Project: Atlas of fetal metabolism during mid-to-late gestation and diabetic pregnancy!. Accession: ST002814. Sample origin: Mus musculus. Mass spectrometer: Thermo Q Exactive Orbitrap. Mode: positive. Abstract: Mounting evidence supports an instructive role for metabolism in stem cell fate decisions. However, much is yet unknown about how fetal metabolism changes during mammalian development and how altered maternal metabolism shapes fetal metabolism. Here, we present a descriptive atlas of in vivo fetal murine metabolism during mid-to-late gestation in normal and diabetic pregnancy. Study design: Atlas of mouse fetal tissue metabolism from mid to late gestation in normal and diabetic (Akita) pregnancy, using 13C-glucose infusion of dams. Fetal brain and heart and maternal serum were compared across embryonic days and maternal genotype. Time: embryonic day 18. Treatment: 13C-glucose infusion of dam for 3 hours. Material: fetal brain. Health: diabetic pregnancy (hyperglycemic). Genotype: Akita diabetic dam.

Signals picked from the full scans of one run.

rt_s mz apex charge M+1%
1125 215.0762 5.7e3 - -
1125 225.1227 5.6e3 - -
1125 316.9906 5.6e3 - -
1125 125.0962 5.5e3 - -
1132 212.1158 1.3e4 - -
1132 212.0686 6.5e3 - -
1132 206.1022 5.0e3 - -
1132 91.0542 4.7e3 - -
1135 212.1740 2.4e4 - -
1135 278.9275 6.1e3 - -
1139 100.0247 4.3e3 - -
1142 136.0214 4.2e4 - -
1142 100.0396 4.6e3 - -
1142 121.9731 4.4e3 - -
1146 142.0517 4.6e3 - -
1146 284.2942 4.6e3 - -
1146 223.9859 4.6e3 - -
1146 198.1122 4.2e3 - -
1149 212.0141 3.7e4 - -
1149 108.0810 4.4e3 - -
1153 240.1702 4.9e3 - -
1153 189.1228 3.8e3 - -
1156 136.0214 4.5e4 - -
1156 212.1388 8.3e3 - -
1156 177.9935 5.9e3 - -
1156 177.0857 4.8e3 - -
1156 458.8845 4.7e3 - -
1156 122.9699 4.4e3 - -
1160 212.0616 4.9e4 - -
1160 218.9483 2.1e4 - -
1160 251.9929 5.6e3 - -
1160 118.0724 5.4e3 - -
1160 116.1072 5.3e3 - -
1163 212.0664 8.6e3 - -
1163 337.9399 7.7e3 - -
1163 84.0813 4.3e3 - -
1167 187.0963 5.2e3 - -
1167 304.9862 4.8e3 - -
1167 419.8920 4.3e3 - -
1167 220.1772 4.3e3 - -
1167 338.8937 4.0e3 - -
1170 257.9669 8.2e3 - -
1173 191.1351 4.4e3 - -
1177 312.9993 4.3e3 - -
1177 212.9855 4.0e3 - -
1187 142.0517 5.1e3 - -
1187 458.8846 4.7e3 - -
1187 260.9117 4.5e3 - -
1187 198.1234 4.2e3 - -
1187 125.0961 4.2e3 - -
1191 212.0780 9.2e3 - -
1191 203.0063 8.8e3 - -
1191 216.1594 4.2e3 - -
1194 117.1388 4.0e3 - -
1201 275.9563 5.4e3 - -
1201 201.1232 5.3e3 - -
1201 183.0977 4.4e3 - -
1201 331.9435 4.4e3 - -
1204 212.0115 3.1e4 - -
1204 274.9589 8.9e3 - -
1204 282.9246 8.4e3 - -
1204 313.9827 4.3e3 - -
1208 335.9063 6.2e3 - -
1208 129.0658 5.0e3 - -
1211 212.1361 1.3e4 - -
1211 294.0246 9.4e3 - -
1211 352.9198 4.8e3 - -
1211 108.0810 4.8e3 - -
1211 149.0964 4.6e3 - -
1215 222.9460 8.6e3 - -
1215 296.0508 5.2e3 - -
1215 367.9106 4.8e3 - -
1215 284.2942 4.2e3 - -
1215 164.0245 4.1e3 - -
1218 233.9673 2.2e4 - -
1218 437.8975 7.3e3 - -
1218 179.0276 5.8e3 - -
1218 235.9773 5.3e3 - -
1218 111.0807 5.2e3 - -
1218 379.8986 4.9e3 - -
1222 453.9020 1.4e4 - -
1222 352.9370 6.0e3 - -
1222 199.0140 4.6e3 - -
1222 191.0273 4.3e3 - -
1222 212.9855 4.0e3 - -
1225 297.9477 5.8e3 - -
1225 89.0602 5.1e3 - -
1225 258.1562 4.9e3 - -
1225 169.1585 4.5e3 - -
1225 188.0917 4.4e3 - -
1228 212.0593 4.0e4 - -
1228 259.9623 5.7e3 - -
1228 84.0449 3.9e3 - -
1232 120.0237 1.7e4 - -
1232 203.9932 8.9e3 - -
1232 95.0608 5.2e3 - -
1235 119.0397 1.5e5 - -
1235 89.1078 1.4e5 1 5
1235 215.9733 1.6e4 - -
1235 437.9241 8.3e3 - -
